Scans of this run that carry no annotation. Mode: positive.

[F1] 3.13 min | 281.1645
+++ above 30% of base peak | 149.023,150.027,151.028
++ 5-30% | 206.090,207.092,281.165
+ below 5% | 121.024,122.033,205.087

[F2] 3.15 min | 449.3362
+++ above 30% of base peak | 59.063,367.283,449.339
++ 5-30% | 104.991,389.263
+ below 5% | 171.152,177.167,243.027,389.336,431.319

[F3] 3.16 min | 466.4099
+++ above 30% of base peak | 449.384,466.406
++ 5-30% | 239.143,406.229,431.267
+ below 5% | 71.086,89.064,133.086,151.097,239.173,323.200,323.228,324.226,343.322,406.248,413.316,431.297

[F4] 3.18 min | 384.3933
+++ above 30% of base peak | 324.230,384.397
++ 5-30% | 296.298,302.144,310.306,323.220,367.267,367.359
+ below 5% | 95.088,288.925,301.153,301.298,325.225,338.348,342.242,349.341,366.361,367.328

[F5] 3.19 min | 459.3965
+++ above 30% of base peak | 424.362,459.396
++ 5-30% | 59.062,149.127,178.169,229.194,230.198,245.185,248.211,301.143,339.213,406.351,441.341,442.316,442.365
+ below 5% | 171.027,190.169,203.183

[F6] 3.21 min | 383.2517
+++ above 30% of base peak | 323.226,383.254
++ 5-30% | 301.141
+ below 5% | 324.228,341.245

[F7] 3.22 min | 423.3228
+++ above 30% of base peak | 423.327
++ 5-30% | 323.226,341.199,382.263,405.235,406.364
+ below 5% | 149.135,177.162,217.196,227.180,245.190,273.230,281.224,363.213,382.216,382.238,382.280,405.362

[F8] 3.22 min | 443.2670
+++ above 30% of base peak | 309.210,323.227,443.269
++ 5-30% | 383.246
+ below 5% | 324.229,341.232

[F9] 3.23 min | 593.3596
+++ above 30% of base peak | 251.043,307.104,363.174,363.192,419.231,475.289,533.177,537.293,576.343
++ 5-30% | 363.156,419.265,475.315,576.318,576.368

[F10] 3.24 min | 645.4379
+++ above 30% of base peak | 301.142,645.436
++ 5-30% | 367.286,460.266,585.404
+ below 5% | 177.088,361.153,459.281,473.266,587.390,603.410,610.452

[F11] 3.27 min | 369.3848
+++ above 30% of base peak | 324.326,369.383

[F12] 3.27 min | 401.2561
+++ above 30% of base peak | 274.265,292.266,323.224,365.333,383.237,383.322,383.343,384.320
++ 5-30% | 59.062,81.069,123.109,175.148,213.050,235.166,273.253,366.301,366.328,383.361

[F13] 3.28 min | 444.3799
+++ above 30% of base peak | 59.062,444.377
++ 5-30% | 323.223,324.227
+ below 5% | 59.085,323.247,383.253,384.254,427.321

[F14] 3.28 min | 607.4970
+++ above 30% of base peak | 301.141,323.224,329.241,607.505
++ 5-30% | 547.152
+ below 5% | 547.252,547.305

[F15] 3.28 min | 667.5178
+++ above 30% of base peak | 323.224,607.500,667.523
++ 5-30% | 309.210,383.249
+ below 5% | 301.126,301.158,329.244,341.236,382.258,607.209,607.371,607.571

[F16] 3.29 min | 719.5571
+++ above 30% of base peak | 413.267,659.293,719.561
++ 5-30% | 184.072,329.232
+ below 5% | 185.076,329.249,659.242,661.289,675.465,701.484,702.483

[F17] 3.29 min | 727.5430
+++ above 30% of base peak | 607.503,667.519
++ 5-30% | 309.213,323.224,383.250,443.262,664.424,710.472
+ below 5% | 309.225,443.291,664.457,668.451,692.430

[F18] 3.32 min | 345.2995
+++ above 30% of base peak | 327.285,328.080
++ 5-30% | 59.063,104.996,119.075,181.019,199.102,251.998,262.985,285.162,285.171,327.066,327.213,327.231,327.300,328.008,328.209,328.273

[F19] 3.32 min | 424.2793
+++ above 30% of base peak | 323.226
++ 5-30% | 237.148,266.153,364.257,383.248,383.284
+ below 5% | 237.165,341.226,341.248,407.317,407.342

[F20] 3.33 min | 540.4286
+++ above 30% of base peak | 191.105,523.400,540.426
++ 5-30% | 165.090,210.145,211.096,235.094,253.102,253.115,271.119,400.992,489.036,489.080,523.119,523.362,523.379
+ below 5% | 261.115,481.211

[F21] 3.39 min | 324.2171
+++ above 30% of base peak | 149.023,324.218
++ 5-30% | 205.085,279.156,289.166
+ below 5% | 123.079,162.966,255.178,261.998,279.098,289.210,307.176,307.268

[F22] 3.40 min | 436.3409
+++ above 30% of base peak | 149.023,391.281,436.339
++ 5-30% | 167.040,261.043,279.159,377.126,419.317,419.362
+ below 5% | 217.056,235.167,383.327,419.331,419.385

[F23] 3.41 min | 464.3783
+++ above 30% of base peak | 423.325,464.381
++ 5-30% | 74.098
+ below 5% | 86.094,125.000,149.020,223.059,223.077,405.225,441.336,446.349,447.119

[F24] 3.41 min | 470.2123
+++ above 30% of base peak | 335.181,470.218
++ 5-30% | 180.939,197.964,349.242,350.247
+ below 5% | 59.067,113.057,198.049,199.048,199.063,267.114,337.201,393.267,410.276,435.337,453.213,453.250

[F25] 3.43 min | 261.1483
+++ above 30% of base peak | 98.975,158.998,159.994,226.180
++ 5-30% | 99.979,139.999,160.044
+ below 5% | 220.060

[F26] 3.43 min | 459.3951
+++ above 30% of base peak | 301.141,459.398
++ 5-30% | 59.064,69.046,424.361
+ below 5% | 88.109,181.087,384.267,442.379,442.400

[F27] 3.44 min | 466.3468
+++ above 30% of base peak | 59.064,324.227,406.236,408.302,425.310,425.335
++ 5-30% | 59.073,109.100,223.063,384.295,408.318,449.139,449.370
+ below 5% | 57.075

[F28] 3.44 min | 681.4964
+++ above 30% of base peak | 681.490
++ 5-30% | 177.111,291.187,664.453,672.986
+ below 5% | 133.087,146.091,341.350,496.278,608.384,608.419,621.296

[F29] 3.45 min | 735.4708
+++ above 30% of base peak | 735.471
++ 5-30% | 163.112,219.172,494.180,550.260,606.317
+ below 5% | 184.070,264.105,282.106,345.141,388.142,444.211,494.198,550.236,606.285,606.356,662.375,662.392

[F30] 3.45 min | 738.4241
+++ above 30% of base peak | 738.425
++ 5-30% | 102.129,184.072,637.305

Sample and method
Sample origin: Homo sapiens
Study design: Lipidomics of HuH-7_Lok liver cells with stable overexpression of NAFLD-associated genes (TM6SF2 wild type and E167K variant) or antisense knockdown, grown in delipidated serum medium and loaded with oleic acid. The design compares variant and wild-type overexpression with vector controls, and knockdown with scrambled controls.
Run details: treatment: BSA-oleic acid; genotype: empty vector; material: cells; method: positive mode QTOF; strain: HuH-7_Lok; time: 24 hours; medium: delipidated serum DMEM; dose: 200 uM
Dataset: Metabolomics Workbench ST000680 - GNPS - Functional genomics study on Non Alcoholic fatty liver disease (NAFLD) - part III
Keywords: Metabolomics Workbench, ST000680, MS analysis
